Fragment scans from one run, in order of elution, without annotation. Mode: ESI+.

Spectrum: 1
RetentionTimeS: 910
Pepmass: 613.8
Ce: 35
307.4 36; 345.9 43; 382.1 24
480.5 92; 530.9 47; 549.9 19
552.4 35; 556.9 20; 558.8 49
572.8 37; 578.1 38; 583.5 24
588.3 100; 596.2 54

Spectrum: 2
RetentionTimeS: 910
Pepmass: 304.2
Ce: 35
101.5 4; 147.1 4; 182.9 2
198.9 4; 218.9 8; 259.0 15
262.7 4; 263.7 13; 283.9 11
286.3 45; 287.0 100; 295.3 17

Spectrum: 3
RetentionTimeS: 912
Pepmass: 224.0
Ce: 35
147.0 3; 153.0 2; 178.1 6
182.9 100; 193.1 4; 196.0 2
200.8 10; 204.0 3; 205.4 2
207.1 45; 208.1 13

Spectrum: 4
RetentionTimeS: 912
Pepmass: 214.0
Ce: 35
93.0 2; 158.1 16; 172.9 100
181.6 3; 196.1 10

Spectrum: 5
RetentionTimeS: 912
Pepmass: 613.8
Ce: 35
208.6 42; 358.1 42; 448.8 43
567.3 24; 577.8 22; 586.0 50
594.8 70; 595.8 38; 599.1 100

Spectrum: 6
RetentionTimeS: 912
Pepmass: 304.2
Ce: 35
113.1 6; 164.4 5; 199.0 10
214.8 9; 246.3 11; 258.9 35
263.0 51; 264.1 14; 281.0 44
286.3 100; 287.0 85; 288.9 6
294.9 11

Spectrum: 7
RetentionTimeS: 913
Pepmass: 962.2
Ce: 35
393.3 61; 466.1 25; 683.1 34
920.8 100

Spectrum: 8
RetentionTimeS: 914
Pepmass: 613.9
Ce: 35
307.2 22; 390.9 19; 445.8 100
568.8 19

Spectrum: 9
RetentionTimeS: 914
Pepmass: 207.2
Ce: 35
89.0 9; 100.8 5; 132.9 37
145.0 33; 151.0 100; 160.9 10
162.9 7; 178.4 7; 179.1 10
186.4 3; 189.0 8; 195.2 7

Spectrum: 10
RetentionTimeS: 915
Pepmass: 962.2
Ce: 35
469.0 20; 472.3 52; 488.2 24
843.5 100; 869.9 61; 942.3 43

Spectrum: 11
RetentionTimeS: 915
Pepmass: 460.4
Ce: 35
150.5 81; 364.0 34; 418.8 32
443.5 100; 460.1 26

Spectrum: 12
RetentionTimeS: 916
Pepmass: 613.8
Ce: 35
209.3 92; 356.4 30; 522.8 46
568.0 100; 569.0 21; 597.3 63

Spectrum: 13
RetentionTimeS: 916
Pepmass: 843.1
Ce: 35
785.4 25; 786.1 100; 803.5 30
805.9 53; 834.2 22

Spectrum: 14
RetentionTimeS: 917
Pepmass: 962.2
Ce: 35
549.4 18; 874.1 100

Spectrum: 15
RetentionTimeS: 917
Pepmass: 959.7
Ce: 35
634.6 100

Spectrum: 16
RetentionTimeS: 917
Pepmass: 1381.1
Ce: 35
378.1 32; 635.0 36; 900.6 65
1323.2 100

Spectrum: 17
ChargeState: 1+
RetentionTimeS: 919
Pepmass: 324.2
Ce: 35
212.2 3; 268.1 100

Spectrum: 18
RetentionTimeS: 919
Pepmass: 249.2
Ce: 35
100.6 6; 114.8 30; 117.0 5
159.1 4; 172.9 100; 174.7 9
175.3 4; 177.0 3; 193.2 2
207.7 3; 208.9 4; 220.9 3
231.0 15; 238.0 3

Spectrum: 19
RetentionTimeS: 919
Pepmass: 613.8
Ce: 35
437.8 40; 538.0 44; 554.6 18
572.9 13; 578.1 60; 590.5 32
595.0 12; 600.4 100

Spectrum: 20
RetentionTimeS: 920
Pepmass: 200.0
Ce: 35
84.0 2; 98.1 2; 100.1 2
158.8 100; 159.4 2; 176.8 3
182.0 8

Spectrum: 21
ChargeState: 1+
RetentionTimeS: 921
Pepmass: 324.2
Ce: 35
212.0 3; 268.2 100

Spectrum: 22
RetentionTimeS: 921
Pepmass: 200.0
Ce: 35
83.7 3; 158.8 100; 190.5 2

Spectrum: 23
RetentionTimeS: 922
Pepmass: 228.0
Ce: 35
113.7 2; 163.0 3; 168.8 2
186.9 100; 204.8 4; 209.4 2
210.1 4; 213.4 7

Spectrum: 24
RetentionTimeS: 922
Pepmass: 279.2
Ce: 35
148.9 10; 167.0 18; 204.8 100
220.9 2; 236.2 2; 237.8 7
258.4 3; 259.1 3; 260.9 3

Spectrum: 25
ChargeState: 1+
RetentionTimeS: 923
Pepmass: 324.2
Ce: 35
212.1 3; 268.2 100

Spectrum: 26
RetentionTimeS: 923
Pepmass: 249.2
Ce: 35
100.9 5; 114.8 21; 133.2 2
173.0 100; 174.9 7; 193.3 5
208.9 3; 220.6 5; 231.1 14

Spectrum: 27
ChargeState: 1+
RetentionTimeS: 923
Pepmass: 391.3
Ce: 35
149.0 72; 166.8 62; 201.0 24
260.7 36; 261.8 17; 372.2 100
374.2 14

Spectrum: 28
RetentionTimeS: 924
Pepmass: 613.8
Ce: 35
387.7 11; 498.6 17; 513.7 63
554.7 18; 572.3 25; 590.4 74
596.3 22; 606.7 100

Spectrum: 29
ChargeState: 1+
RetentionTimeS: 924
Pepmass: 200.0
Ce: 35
95.8 4; 98.0 3; 117.3 2
121.9 3; 159.0 100; 169.9 2
176.9 4; 181.1 3; 182.0 4

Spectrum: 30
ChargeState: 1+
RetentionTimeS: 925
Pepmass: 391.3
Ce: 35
145.0 17; 148.9 72; 150.0 95
167.0 98; 259.6 12; 260.8 43
261.6 50; 269.2 10; 279.4 79
280.0 100; 345.8 9; 346.9 19
350.4 13; 373.9 10; 375.0 25
376.5 42

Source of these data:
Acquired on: LTQ-FT (Thermo Fisher Scientific)
Sample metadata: blank injection
Dataset: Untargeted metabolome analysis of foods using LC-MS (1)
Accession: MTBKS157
